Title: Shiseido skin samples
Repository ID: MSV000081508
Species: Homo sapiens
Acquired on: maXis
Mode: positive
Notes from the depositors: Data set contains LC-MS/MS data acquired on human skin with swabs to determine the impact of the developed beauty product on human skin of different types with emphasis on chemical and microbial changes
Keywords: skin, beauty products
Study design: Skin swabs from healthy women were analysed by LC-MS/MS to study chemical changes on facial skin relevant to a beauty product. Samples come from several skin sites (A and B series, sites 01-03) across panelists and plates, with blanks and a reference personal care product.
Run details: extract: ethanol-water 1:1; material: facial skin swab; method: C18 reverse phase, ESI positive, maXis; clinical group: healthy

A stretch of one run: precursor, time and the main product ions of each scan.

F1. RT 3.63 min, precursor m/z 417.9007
{89.059 : 73 | 117.092 : 13 | 133.086 : 100 | 144.076 : 12 | 155.100 : 13 | 174.075 : 10 | 175.093 : 8 | 177.111 : 31 | 178.115 : 11 | 193.067 : 11 | 221.131 : 11 | 239.150 : 10 | 283.175 : 10 | 370.869 : 9}

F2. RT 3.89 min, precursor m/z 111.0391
{74.982 : 49 | 79.020 : 57 | 82.091 : 82 | 87.003 : 93 | 88.021 : 100 | 92.986 : 81}

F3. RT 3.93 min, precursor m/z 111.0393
{79.019 : 68 | 82.021 : 12 | 83.015 : 16 | 88.024 : 100 | 90.021 : 3 | 91.028 : 18 | 97.034 : 29 | 97.078 : 3 | 97.118 : 3 | 99.014 : 15 | 100.034 : 16 | 108.018 : 11 | 109.037 : 8}

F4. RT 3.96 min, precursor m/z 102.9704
{84.959 : 100 | 85.969 : 22 | 88.025 : 53 | 97.028 : 23 | 102.970 : 29}

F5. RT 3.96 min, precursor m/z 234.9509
{181.041 : 9 | 196.979 : 17 | 198.928 : 9 | 198.944 : 7 | 199.922 : 5 | 200.953 : 11 | 207.056 : 6 | 216.939 : 19 | 224.776 : 7 | 234.951 : 100}

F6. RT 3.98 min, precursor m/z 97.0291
{97.008 : 100 | 97.028 : 31}

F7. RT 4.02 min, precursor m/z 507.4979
{89.060 : 23 | 107.072 : 9 | 124.087 : 10 | 133.086 : 72 | 166.090 : 16 | 177.112 : 38 | 188.103 : 11 | 219.127 : 8 | 221.137 : 11 | 233.064 : 8 | 251.076 : 9 | 283.176 : 10 | 498.492 : 47 | 507.498 : 100}

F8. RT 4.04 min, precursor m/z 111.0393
{74.976 : 10 | 81.520 : 9 | 87.004 : 7 | 88.023 : 19 | 89.511 : 9 | 90.487 : 9 | 90.526 : 37 | 91.654 : 7 | 98.512 : 9 | 99.531 : 100 | 108.535 : 8}

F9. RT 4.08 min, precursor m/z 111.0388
{88.027 : 40 | 91.026 : 100 | 96.010 : 62 | 97.013 : 57 | 97.028 : 90 | 100.028 : 49 | 101.054 : 12}

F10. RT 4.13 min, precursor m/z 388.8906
{217.886 : 30 | 229.129 : 29 | 260.927 : 31 | 295.831 : 34 | 310.908 : 27 | 314.852 : 31 | 350.871 : 34 | 352.876 : 26 | 354.876 : 27 | 360.376 : 23 | 370.875 : 43 | 372.893 : 50 | 387.216 : 32 | 388.890 : 100}

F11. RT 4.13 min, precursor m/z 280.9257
{169.028 : 35 | 174.968 : 58 | 193.944 : 69 | 202.954 : 39 | 211.958 : 43 | 212.956 : 42 | 214.921 : 63 | 221.916 : 40 | 239.936 : 33 | 260.907 : 56 | 261.906 : 62 | 269.920 : 100 | 270.887 : 37 | 278.936 : 71}

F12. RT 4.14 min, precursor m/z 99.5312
{79.019 : 63 | 80.987 : 36 | 82.018 : 29 | 88.025 : 100 | 97.028 : 88}

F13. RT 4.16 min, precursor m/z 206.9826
{148.937 : 26 | 153.022 : 27 | 161.089 : 21 | 166.933 : 33 | 167.088 : 32 | 170.962 : 100 | 171.961 : 23 | 182.981 : 20 | 188.969 : 56 | 193.040 : 27 | 194.108 : 24 | 202.952 : 23}

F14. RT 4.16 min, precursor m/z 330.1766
{167.130 : 24 | 170.045 : 23 | 196.179 : 37 | 197.029 : 24 | 263.073 : 28 | 276.223 : 28 | 276.907 : 85 | 286.898 : 39 | 294.918 : 87 | 300.905 : 22 | 304.937 : 28 | 309.912 : 26 | 312.932 : 100 | 313.916 : 22}

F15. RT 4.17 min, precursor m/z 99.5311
{79.019 : 23 | 88.023 : 100 | 88.120 : 2 | 97.029 : 93}

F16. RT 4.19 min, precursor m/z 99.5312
{79.002 : 3 | 79.018 : 20 | 87.003 : 9 | 88.023 : 100 | 91.029 : 6 | 97.008 : 12 | 97.029 : 53}

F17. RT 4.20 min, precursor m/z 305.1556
{181.966 : 8 | 191.053 : 3 | 209.052 : 6 | 253.091 : 8 | 267.164 : 7 | 286.297 : 4 | 286.929 : 5 | 297.057 : 7 | 302.184 : 2 | 305.158 : 100}

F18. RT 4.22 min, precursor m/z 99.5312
{79.017 : 52 | 87.979 : 15 | 88.024 : 100 | 89.026 : 18 | 92.108 : 22 | 97.029 : 79}

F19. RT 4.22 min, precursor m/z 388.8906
{238.872 : 38 | 240.115 : 32 | 287.924 : 33 | 292.904 : 51 | 298.836 : 37 | 311.875 : 52 | 314.849 : 33 | 316.851 : 46 | 352.865 : 40 | 366.868 : 53 | 368.877 : 65 | 370.886 : 58 | 386.881 : 39 | 388.896 : 100}

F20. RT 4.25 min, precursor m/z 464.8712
{255.112 : 24 | 282.896 : 31 | 314.857 : 28 | 331.904 : 25 | 351.877 : 42 | 374.813 : 32 | 388.306 : 24 | 392.834 : 53 | 410.828 : 25 | 428.855 : 100 | 446.865 : 92 | 448.873 : 38 | 463.271 : 88 | 464.872 : 47}

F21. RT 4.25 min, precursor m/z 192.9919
{107.053 : 49 | 129.985 : 45 | 134.109 : 65 | 156.946 : 52 | 156.976 : 34 | 174.981 : 100 | 175.153 : 32 | 176.983 : 57 | 177.184 : 11 | 188.982 : 61 | 192.993 : 25}

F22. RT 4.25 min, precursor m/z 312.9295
{189.110 : 22 | 217.892 : 29 | 253.074 : 27 | 259.165 : 30 | 264.909 : 27 | 272.924 : 32 | 273.897 : 25 | 276.913 : 56 | 280.271 : 23 | 294.914 : 38 | 303.983 : 37 | 311.187 : 23 | 311.268 : 52 | 312.927 : 100}

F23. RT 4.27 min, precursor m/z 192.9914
{133.066 : 13 | 151.003 : 18 | 156.967 : 18 | 158.980 : 12 | 170.979 : 16 | 172.088 : 23 | 174.950 : 12 | 174.979 : 100 | 175.092 : 24 | 175.977 : 20 | 176.974 : 7 | 188.967 : 9}

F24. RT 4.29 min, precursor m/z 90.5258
{79.016 : 38 | 88.023 : 100}

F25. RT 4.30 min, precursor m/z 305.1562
{142.176 : 5 | 243.085 : 3 | 251.085 : 10 | 258.908 : 6 | 260.911 : 5 | 261.881 : 8 | 272.890 : 4 | 277.935 : 5 | 279.006 : 2 | 283.202 : 5 | 286.928 : 2 | 297.759 : 1 | 303.139 : 10 | 305.157 : 100}

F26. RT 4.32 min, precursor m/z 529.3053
{103.078 : 100 | 155.099 : 49 | 247.935 : 49 | 320.944 : 61 | 348.864 : 54 | 387.276 : 55 | 395.485 : 65 | 437.791 : 56 | 461.307 : 61 | 499.001 : 49 | 507.510 : 81 | 519.002 : 88 | 526.299 : 72 | 527.324 : 53}

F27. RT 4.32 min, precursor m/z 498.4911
{177.114 : 75 | 195.118 : 57 | 250.907 : 62 | 321.923 : 92 | 336.809 : 70 | 339.177 : 60 | 370.799 : 66 | 390.853 : 66 | 403.653 : 57 | 407.855 : 62 | 442.485 : 67 | 476.354 : 59 | 478.469 : 56 | 498.486 : 100}

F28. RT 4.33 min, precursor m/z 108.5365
{87.002 : 90 | 88.024 : 92 | 91.045 : 12 | 92.048 : 61 | 98.013 : 85 | 99.015 : 100}

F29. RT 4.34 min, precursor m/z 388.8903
{103.076 : 37 | 117.090 : 31 | 290.902 : 56 | 299.908 : 33 | 308.908 : 54 | 316.852 : 40 | 318.846 : 36 | 329.882 : 35 | 339.403 : 33 | 369.932 : 31 | 370.880 : 94 | 387.236 : 42 | 387.294 : 34 | 388.895 : 100}

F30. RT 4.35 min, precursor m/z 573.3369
{87.045 : 7 | 184.938 : 5 | 227.898 : 5 | 310.903 : 6 | 319.186 : 5 | 375.307 : 5 | 401.824 : 5 | 429.341 : 5 | 485.821 : 6 | 487.380 : 5 | 570.327 : 12 | 570.832 : 15 | 571.331 : 7 | 573.337 : 100}
